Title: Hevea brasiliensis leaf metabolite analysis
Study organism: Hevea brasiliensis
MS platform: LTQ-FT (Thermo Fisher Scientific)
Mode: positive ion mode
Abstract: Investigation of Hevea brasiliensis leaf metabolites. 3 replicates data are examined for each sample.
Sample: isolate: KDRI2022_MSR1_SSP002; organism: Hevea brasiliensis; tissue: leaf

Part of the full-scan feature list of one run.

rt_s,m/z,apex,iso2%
1814,316.564,3.0e4,-
1814,586.250,1.5e4,-
1814,203.722,1.1e4,-
1814,211.046,1.1e4,-
1814,405.196,6.6e3,-
1816,696.117,1.4e4,-
1816,211.043,1.2e4,-
1816,695.082,9.3e3,-
1816,592.208,6.6e3,-
1817,1259.262,2.4e4,-
1817,203.717,2.2e4,-
1817,630.148,1.8e4,-
1817,1243.354,1.7e4,-
1817,236.184,1.7e4,-
1817,316.575,1.4e4,-
1817,633.097,1.3e4,-
1817,211.051,1.2e4,-
1817,316.560,1.1e4,-
1817,366.084,1.0e4,-
1817,203.716,1.0e4,-
1817,315.311,7.8e3,-
1817,315.318,7.1e3,-
1817,271.183,6.4e3,-
1817,211.049,5.4e3,-
1819,1219.435,2.9e4,23
1819,271.188,2.4e4,-
1819,1240.289,2.4e4,-
1819,305.571,2.4e4,-
1819,634.137,2.3e4,-
1819,345.563,2.3e4,-
1819,305.570,2.3e4,-
1819,203.723,2.2e4,-
1819,655.126,2.2e4,-
1819,622.145,2.1e4,-
1819,204.058,1.9e4,-
1819,311.995,1.9e4,-
1819,315.060,1.7e4,-
1819,315.067,1.6e4,-
1819,211.044,1.6e4,-
1819,935.191,1.6e4,-
